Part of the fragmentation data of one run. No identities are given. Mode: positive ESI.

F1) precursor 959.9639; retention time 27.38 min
214.040:16 241.039:13 345.154:21 351.196:15 361.203:14 427.285:21 476.377:14 517.282:16 535.742:25 601.390:14 611.248:18 682.606:20 780.384:16 817.008:16 819.739:20 824.667:15 872.414:18 884.244:19 893.245:14 918.169:13 921.873:15 959.957:100

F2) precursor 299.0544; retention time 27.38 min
103.055:19 141.071:19 145.059:25 186.220:20 198.063:19 214.063:19 214.913:33 219.139:20 225.112:20 233.086:20 239.066:22 250.937:19 261.177:20 261.936:22 265.126:21 269.242:22 269.914:23 276.934:19 283.256:22 284.295:19 289.122:20 299.053:100

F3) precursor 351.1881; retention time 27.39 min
137.109:72 144.979:74 159.043:85 179.178:87 222.939:76 238.919:78 248.943:75 265.110:85 282.149:71 290.893:81 291.895:90 293.907:71 294.873:75 309.899:76 321.030:90 321.875:88 329.885:72 333.161:85 337.891:87 348.299:79 348.685:93 349.200:100

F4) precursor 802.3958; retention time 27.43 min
93.059:18 106.065:18 141.082:19 152.070:49 177.110:27 220.035:49 229.143:20 337.272:100 338.278:30 350.261:18 430.180:20 432.225:19 518.808:19 538.284:18 546.708:23 556.297:20 647.312:19 722.301:18 761.399:19 784.378:22 785.357:21 802.389:49

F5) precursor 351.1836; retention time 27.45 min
106.065:18 118.924:16 185.107:16 195.096:18 200.980:18 221.084:20 254.893:19 263.136:33 267.122:17 271.038:15 275.053:16 275.964:18 276.947:15 281.147:52 322.386:18 329.059:18 330.883:18 333.175:24 339.396:18 342.820:21 349.239:20 351.183:100

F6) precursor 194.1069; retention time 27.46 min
94.073:15 127.005:38 134.945:21 137.093:14 145.971:14 148.060:15 149.071:15 152.085:15 152.147:15 152.938:15 155.083:15 156.097:17 163.034:14 163.106:26 167.089:47 172.077:17 172.111:27 173.088:16 176.095:38 185.100:100 191.941:23 194.105:17

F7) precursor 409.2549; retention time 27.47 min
131.087:19 133.057:18 145.091:17 178.122:18 185.077:21 232.925:19 281.155:18 290.711:20 293.897:19 308.165:26 308.864:19 322.211:22 337.214:24 339.209:20 340.228:17 357.179:21 363.305:17 390.672:21 391.266:17 394.874:18 407.189:18 409.254:100

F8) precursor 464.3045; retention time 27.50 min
105.092:21 136.928:18 173.956:19 185.069:23 185.129:18 251.091:18 286.117:19 300.915:18 312.838:21 314.041:22 321.376:18 323.036:27 335.119:18 367.125:18 389.159:18 400.196:21 413.737:18 420.337:18 445.156:18 447.736:22 453.867:21 464.307:100

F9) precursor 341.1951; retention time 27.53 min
142.036:40 161.081:40 161.099:39 163.116:42 177.128:52 214.119:45 232.962:42 244.292:43 244.917:44 259.932:41 261.190:40 263.146:41 267.118:100 267.148:44 271.106:56 291.865:39 293.910:41 299.312:42 300.911:41 317.154:40 323.186:63 332.151:47

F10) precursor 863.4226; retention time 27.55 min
94.988:22 146.058:31 191.185:22 331.053:22 395.016:28 580.786:18 616.738:25 706.338:20 724.596:21 731.718:30 780.701:27 787.490:19 791.256:21 799.688:19 817.298:21 818.214:22 818.339:23 818.828:26 835.350:20 842.953:28 843.675:23 863.419:100

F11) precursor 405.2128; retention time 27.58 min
115.075:17 165.020:20 168.054:19 176.927:17 215.089:20 227.112:19 232.134:17 255.083:18 283.264:25 321.076:18 321.155:18 324.037:18 325.073:16 337.709:16 354.873:16 361.173:19 362.157:18 363.835:17 370.210:16 380.444:20 399.714:22 405.215:100

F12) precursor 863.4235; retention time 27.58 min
184.075:15 193.004:13 216.061:17 239.239:16 267.008:14 271.211:15 273.180:18 378.015:18 396.999:17 456.354:20 476.129:22 479.002:16 507.154:17 625.437:15 772.824:20 800.588:20 818.345:18 843.189:17 846.595:17 861.194:15 861.556:19 863.418:100

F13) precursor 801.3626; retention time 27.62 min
140.073:10 175.165:11 185.005:13 200.155:12 203.017:21 220.032:19 294.061:11 337.275:27 338.275:31 361.037:100 362.042:22 414.102:10 556.300:18 557.306:11 559.263:12 569.321:14 610.836:13 705.636:12 766.383:11 767.387:12 784.375:11 801.368:84

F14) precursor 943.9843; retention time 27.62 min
159.089:16 191.177:23 204.085:18 310.204:18 312.134:19 347.046:18 385.700:19 423.377:18 482.754:20 559.338:22 669.009:27 745.367:20 767.472:19 786.666:25 806.334:25 819.137:18 837.898:23 888.622:17 894.299:20 900.627:18 940.953:17 943.995:100

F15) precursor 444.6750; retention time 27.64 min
136.927:28 234.099:27 313.999:30 320.913:35 340.129:27 357.388:43 365.051:28 365.187:27 384.345:33 386.168:28 387.009:30 387.745:27 393.113:34 401.128:27 410.999:37 432.742:28 434.743:31 436.678:29 439.125:29 441.710:36 442.767:28 444.681:100

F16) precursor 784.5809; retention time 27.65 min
133.100:28 146.993:31 155.011:31 184.073:100 185.075:38 206.204:37 353.010:35 353.268:31 365.104:29 367.212:33 387.275:33 473.200:31 500.232:32 537.300:35 601.727:29 611.165:36 624.761:27 646.584:27 678.580:31 696.336:29 701.679:27 738.437:29

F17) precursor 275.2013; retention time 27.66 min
122.070:32 133.105:34 134.941:32 136.932:33 143.088:29 152.956:30 159.111:33 167.050:31 171.015:31 180.945:36 183.913:31 198.926:47 202.137:29 216.941:86 217.945:30 234.918:34 234.954:96 236.949:33 248.933:29 252.962:100 254.011:34 257.966:33

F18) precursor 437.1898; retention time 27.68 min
105.074:76 133.050:61 156.986:73 161.018:66 174.996:64 189.164:73 191.108:67 214.101:64 227.182:63 248.988:60 263.055:71 279.039:70 314.881:75 353.990:66 367.170:63 370.084:61 378.867:88 385.200:69 391.149:76 414.033:65 435.191:81 437.194:100

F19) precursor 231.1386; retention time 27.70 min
140.007:61 150.015:70 152.920:51 155.073:72 158.089:57 158.927:100 168.945:50 180.079:70 182.027:66 183.148:50 184.977:55 186.001:56 186.111:66 187.020:53 191.160:60 197.024:54 200.951:57 206.116:53 211.062:95 218.953:66 220.067:54 228.109:53

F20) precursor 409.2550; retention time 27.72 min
175.120:20 189.160:22 207.053:20 275.047:21 337.873:21 342.709:21 349.172:23 360.879:21 362.698:23 366.854:20 367.853:22 372.026:32 372.076:21 376.185:27 391.205:27 392.183:21 403.681:24 404.213:20 406.223:25 406.772:24 407.382:20 409.254:100

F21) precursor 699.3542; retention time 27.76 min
184.079:3 191.034:4 201.123:3 309.056:3 358.159:3 407.109:3 422.121:3 498.729:4 507.455:3 522.343:3 537.300:12 538.295:8 545.477:3 571.762:3 610.250:4 615.316:3 615.810:3 655.067:3 659.075:3 690.156:3 690.396:3 699.355:100

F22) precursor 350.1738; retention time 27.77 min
129.079:44 137.141:40 138.033:44 171.116:38 203.066:39 211.056:45 237.102:41 254.864:39 261.222:63 262.219:39 276.209:47 277.215:41 290.898:100 291.858:43 292.174:44 299.901:58 307.052:39 312.372:41 317.964:40 330.145:39 341.182:39 350.173:93

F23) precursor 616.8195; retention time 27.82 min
142.088:41 149.059:34 184.074:96 185.012:34 199.039:41 201.007:55 207.062:39 225.055:32 277.139:41 293.062:85 321.044:49 369.101:40 377.138:33 387.224:56 396.128:42 419.828:36 515.985:55 567.727:41 571.677:43 591.757:43 614.331:37 616.818:100

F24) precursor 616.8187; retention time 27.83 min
184.075:64 189.008:19 230.081:21 263.045:21 282.008:20 296.128:25 358.160:20 362.145:20 408.410:23 415.710:21 416.127:20 431.688:21 492.468:27 502.980:20 520.835:20 528.530:22 533.393:21 571.002:21 580.604:19 600.254:22 603.069:21 616.822:100

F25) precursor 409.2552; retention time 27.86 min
132.008:21 184.088:21 213.058:22 221.989:23 225.031:23 242.923:22 259.003:22 277.066:21 302.030:21 319.201:21 326.128:22 332.219:22 339.268:21 358.164:47 358.663:69 359.168:31 360.164:23 377.051:29 387.185:24 400.176:24 407.231:26 409.259:100

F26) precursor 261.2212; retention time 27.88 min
112.034:42 130.129:54 140.017:44 157.105:44 158.039:48 169.017:40 175.154:43 180.974:48 192.094:56 193.071:47 200.918:45 203.097:40 218.936:45 236.120:45 237.939:52 239.919:100 240.098:42 240.878:56 243.214:45 244.939:50 247.057:57 255.949:49

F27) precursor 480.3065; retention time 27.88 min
169.051:20 184.072:100 196.120:25 208.065:21 285.246:21 288.058:21 301.888:22 305.157:20 308.902:21 332.767:20 336.259:28 358.168:54 367.830:22 376.119:26 389.878:26 392.215:20 415.029:20 421.129:21 461.544:21 464.737:21 477.254:32 480.304:25

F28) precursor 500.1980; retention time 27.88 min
105.076:16 147.043:16 147.113:16 156.038:19 188.112:20 197.026:17 219.021:16 219.059:16 240.104:21 279.003:16 286.026:16 293.140:17 296.124:15 319.190:17 358.165:100 358.664:38 359.257:22 386.142:17 401.100:17 461.479:18 485.094:22 492.927:19

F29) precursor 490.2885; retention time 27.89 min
104.108:30 141.019:28 159.116:26 285.071:43 298.047:28 332.860:31 339.224:25 359.833:24 373.094:26 384.174:25 388.094:24 393.835:25 395.669:37 406.022:27 410.836:24 411.212:24 413.818:30 428.848:28 464.876:31 475.674:26 476.082:24 490.294:100

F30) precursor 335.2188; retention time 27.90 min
95.085:9 117.070:9 145.101:10 159.116:10 233.986:9 235.125:10 243.860:10 246.868:12 257.067:10 286.920:11 294.916:20 300.897:11 303.130:13 305.097:9 307.209:11 311.905:10 312.956:9 315.290:11 325.177:10 332.658:10 333.207:28 335.218:100

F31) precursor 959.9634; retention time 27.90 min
104.106:26 126.127:20 192.069:24 353.264:23 394.763:23 455.700:29 514.595:21 624.806:24 654.844:22 664.170:23 677.854:23 747.039:23 768.672:23 773.682:22 829.300:23 832.103:29 837.004:21 859.339:21 861.393:21 920.376:25 941.000:21 959.960:100

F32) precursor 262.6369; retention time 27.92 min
104.108:72 118.852:70 132.997:78 167.032:67 168.119:65 173.005:75 174.076:65 184.075:75 194.109:67 202.052:83 227.902:78 240.132:83 243.922:71 244.940:67 246.123:83 249.935:77 251.176:70 253.077:87 254.132:85 259.929:71 260.904:100 261.135:90

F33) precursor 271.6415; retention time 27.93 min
109.096:56 127.116:60 136.928:74 138.000:57 154.945:70 200.002:63 212.915:78 220.094:57 222.936:60 240.104:63 241.165:59 242.752:64 242.907:64 245.085:56 246.086:64 250.945:68 254.127:100 256.110:64 263.136:62 263.284:59 264.893:63 267.021:59

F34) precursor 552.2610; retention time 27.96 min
184.080:28 189.035:40 191.026:31 195.060:36 272.890:33 358.679:30 363.126:30 365.921:34 383.184:30 391.164:34 396.363:33 424.056:31 428.767:35 432.287:31 448.835:32 479.804:30 480.841:35 490.114:43 493.190:29 495.146:29 503.529:40 552.257:100

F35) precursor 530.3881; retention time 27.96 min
104.114:24 105.070:22 147.043:21 159.066:23 184.071:23 202.122:100 203.132:26 204.129:22 218.151:34 232.980:24 261.023:23 359.169:24 448.540:22 473.823:24 481.020:22 482.216:23 485.782:24 489.067:24 506.823:27 511.518:22 521.247:49 521.757:33

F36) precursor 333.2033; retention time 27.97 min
119.089:17 134.107:16 152.107:15 154.941:15 163.110:17 183.032:15 186.020:17 191.042:17 212.242:16 225.028:18 261.904:20 276.950:20 282.880:18 290.901:19 294.910:16 297.056:17 298.097:19 300.907:16 302.881:16 308.895:24 331.180:26 333.203:100

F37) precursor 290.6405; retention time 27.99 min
97.108:42 142.848:48 162.945:59 166.062:51 181.121:31 184.076:76 184.118:33 192.959:34 212.950:35 212.994:34 229.185:31 238.105:39 240.100:100 240.890:33 247.069:41 250.876:38 251.920:37 253.162:44 255.080:31 269.925:47 271.063:32 285.145:31

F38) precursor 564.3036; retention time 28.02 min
115.073:26 119.087:27 147.113:27 152.085:28 214.083:25 272.893:26 277.112:28 287.127:26 292.905:27 305.882:26 344.829:26 381.230:30 446.394:30 480.483:26 481.225:29 482.373:31 492.772:30 505.235:30 513.517:27 518.142:28 552.200:31 564.303:100

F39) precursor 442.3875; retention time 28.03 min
97.030:29 110.975:26 143.088:30 158.973:30 185.129:32 227.106:27 232.931:27 263.017:35 270.275:32 288.088:29 289.007:29 316.177:27 345.184:28 349.093:30 371.754:33 397.336:32 401.087:28 411.841:27 416.891:28 435.730:33 440.198:91 442.382:100

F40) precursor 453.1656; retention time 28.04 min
101.058:44 126.089:40 171.118:41 249.093:39 257.197:50 276.943:39 283.057:39 283.164:49 289.099:52 304.368:47 324.041:40 328.042:39 352.192:39 369.380:55 373.109:39 397.861:42 411.031:49 417.837:46 432.192:48 446.849:47 451.278:39 453.165:100

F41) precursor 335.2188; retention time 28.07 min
100.932:7 151.074:8 176.105:9 196.089:9 203.142:6 212.982:6 213.926:6 232.962:6 251.961:6 252.877:7 258.884:7 276.914:6 280.093:6 295.088:7 296.867:7 296.987:7 312.936:7 327.923:7 330.955:7 333.205:76 333.337:7 335.218:100

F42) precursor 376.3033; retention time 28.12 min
138.014:27 159.083:28 173.130:34 210.900:32 254.284:27 267.067:45 282.281:28 290.070:29 290.229:31 298.016:29 320.677:31 323.022:36 332.657:35 333.036:35 333.125:36 337.124:31 341.172:53 349.923:36 362.168:38 374.232:64 374.724:32 376.305:100

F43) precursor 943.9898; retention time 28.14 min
193.093:19 277.178:23 383.250:33 389.234:22 441.374:20 493.071:41 494.076:18 674.069:20 678.771:22 784.200:31 791.620:20 805.237:19 840.662:22 850.668:24 878.705:24 882.665:18 884.741:22 897.357:18 925.383:20 925.893:19 941.201:18 943.991:100

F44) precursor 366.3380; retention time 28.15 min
109.098:51 140.927:28 188.143:30 209.988:34 261.975:30 285.085:33 288.146:27 292.191:36 305.875:31 307.269:34 320.891:38 323.122:52 326.063:32 327.883:27 329.896:42 332.187:32 333.169:28 335.880:28 341.184:52 362.668:37 364.135:28 366.342:100

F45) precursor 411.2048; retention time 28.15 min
119.089:57 124.999:50 148.979:58 161.076:50 198.974:49 271.122:54 291.250:48 321.215:84 333.373:55 347.916:70 361.990:60 366.298:50 369.195:62 370.853:50 373.854:58 377.865:53 381.368:70 381.954:49 385.855:69 391.183:100 397.364:50 399.945:55

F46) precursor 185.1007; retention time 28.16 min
88.951:38 101.932:38 115.967:46 116.968:56 122.969:52 124.975:49 126.966:54 129.022:40 132.995:38 133.977:45 142.984:82 143.965:48 143.996:46 145.055:54 152.962:47 167.907:46 171.053:39 172.971:64 173.117:43 173.974:40 175.978:50 176.097:100

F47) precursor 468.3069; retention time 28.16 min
104.112:36 139.081:40 164.048:33 173.023:32 184.076:48 185.079:32 188.082:30 192.960:32 272.969:34 287.133:34 343.176:30 372.172:40 397.839:36 406.984:31 412.827:37 419.958:42 446.823:59 446.982:32 450.547:34 450.990:35 466.328:34 468.310:100

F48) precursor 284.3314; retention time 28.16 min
162.037:26 168.057:26 172.892:25 174.084:25 212.048:25 214.031:30 224.897:35 227.229:25 232.925:24 233.897:28 240.044:24 242.910:29 250.055:25 250.139:28 256.076:25 258.913:25 260.906:46 263.135:31 265.253:29 269.919:29 273.929:25 284.330:100

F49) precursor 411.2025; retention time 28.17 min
176.184:45 214.992:55 235.845:45 258.155:37 267.089:37 276.152:41 282.863:41 289.122:44 302.832:38 310.670:41 326.193:38 328.762:39 331.353:38 337.205:85 343.132:39 348.180:37 364.739:50 381.010:42 382.845:46 388.889:51 399.332:42 409.261:100

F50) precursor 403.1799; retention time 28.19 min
91.057:21 122.017:34 129.088:21 136.934:24 152.987:23 185.115:22 192.985:22 211.099:22 272.943:24 277.128:27 302.081:22 303.826:23 317.175:21 319.201:21 336.879:24 337.087:22 340.863:23 345.882:23 352.076:21 373.673:29 401.378:24 403.181:100

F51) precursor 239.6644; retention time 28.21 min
92.944:30 150.015:36 165.015:37 165.107:42 170.936:31 171.102:36 174.029:38 175.939:32 189.096:40 195.108:37 196.096:37 201.998:29 204.124:40 211.041:32 213.057:42 216.096:48 218.133:48 225.146:100 228.111:32 231.044:32 238.068:34

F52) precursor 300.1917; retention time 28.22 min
110.105:41 178.098:37 184.088:37 211.125:32 212.922:30 230.944:39 243.127:30 243.891:29 248.945:28 250.923:28 255.061:34 257.245:40 261.910:35 265.923:33 267.073:29 267.906:37 286.103:29 288.706:29 292.970:33 294.060:30 298.356:43 300.192:100

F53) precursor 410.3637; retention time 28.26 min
93.069:29 151.120:20 174.213:19 182.110:18 216.058:20 225.147:21 240.159:21 251.157:18 275.083:18 316.849:28 323.221:18 323.840:21 340.213:18 359.878:22 369.195:33 371.232:18 372.786:18 383.939:19 388.924:18 393.215:19 400.717:21 410.366:100

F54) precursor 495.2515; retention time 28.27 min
145.993:27 164.018:34 195.004:30 219.133:28 265.256:30 288.923:27 317.176:27 317.228:32 330.847:29 335.261:76 342.889:27 357.240:37 361.873:32 372.176:36 373.074:31 380.141:27 453.100:28 453.180:30 455.143:27 455.214:100 464.723:27 471.180:35

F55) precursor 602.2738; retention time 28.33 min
104.107:16 180.974:11 184.077:12 184.102:12 230.983:11 245.727:11 317.058:11 317.179:33 317.219:18 335.191:14 336.190:11 401.235:11 449.695:12 453.185:16 454.175:12 472.187:14 473.187:15 508.235:12 529.477:12 553.912:11 556.262:28 602.279:100

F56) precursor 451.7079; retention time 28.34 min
105.074:39 109.108:44 129.939:47 167.040:47 174.980:38 184.070:100 192.960:38 237.151:42 245.070:38 279.095:40 279.142:83 288.152:47 311.259:60 330.901:41 334.187:46 349.859:41 351.185:70 369.191:91 374.143:42 387.161:38 398.971:38 429.010:38

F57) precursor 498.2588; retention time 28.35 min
125.001:12 145.101:12 182.070:12 184.056:13 195.002:20 207.065:13 245.188:12 305.844:12 326.660:13 359.257:26 360.264:16 370.876:12 389.843:12 415.162:12 420.068:12 440.167:14 455.221:24 463.139:12 480.314:12 482.266:20 484.577:12 498.261:100

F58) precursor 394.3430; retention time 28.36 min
114.105:15 161.011:13 238.120:12 246.089:13 305.159:12 309.141:12 311.182:13 316.177:13 326.107:15 328.186:14 335.194:12 351.077:12 352.297:13 354.042:14 355.125:13 364.758:16 367.380:15 368.864:18 369.888:16 380.176:13 382.238:12 394.342:100

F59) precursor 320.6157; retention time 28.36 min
141.045:53 151.977:61 158.042:58 182.997:48 197.985:100 226.963:48 228.906:48 254.893:71 262.094:51 264.114:49 264.979:67 269.056:65 271.148:64 273.768:57 274.160:51 278.066:58 280.153:54 286.093:67 289.159:65 298.116:54 300.898:51 304.097:52

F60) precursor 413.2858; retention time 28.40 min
123.843:29 192.963:24 225.142:23 272.017:23 277.987:28 279.142:26 291.230:24 319.205:25 321.212:27 333.175:28 338.197:28 343.357:23 348.072:29 349.166:27 360.860:23 366.972:26 368.868:42 371.225:27 385.266:24 390.370:24 393.167:33 413.286:100

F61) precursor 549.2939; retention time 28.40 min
136.010:41 158.107:35 203.004:40 225.094:42 254.129:38 270.216:35 281.013:36 291.141:38 312.218:35 342.194:36 343.940:34 377.312:33 378.105:44 446.138:34 454.554:46 499.786:34 500.841:35 518.316:37 524.696:41 535.646:35 543.301:35 549.291:100

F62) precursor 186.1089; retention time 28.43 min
58.916:26 97.961:22 115.939:22 121.052:26 124.974:29 126.952:28 126.968:23 131.004:25 133.981:100 134.001:24 137.055:27 142.990:26 145.952:26 154.954:24 155.985:27 163.962:24 168.101:31 169.079:21 172.986:29 173.052:26 173.974:28 177.108:25

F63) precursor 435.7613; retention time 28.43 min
184.075:69 192.957:45 203.182:42 235.100:44 237.994:45 251.150:43 291.141:50 293.048:41 327.192:69 346.856:49 349.189:100 352.197:46 353.201:79 367.181:76 371.210:67 379.180:42 391.145:61 402.084:44 414.889:53 425.146:42 434.257:45 435.766:89

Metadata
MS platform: maXis
Run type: medium control
Dose: 10 mg per 100 uL
Material: plant feed
Data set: Autism MIA mouse model 20140808
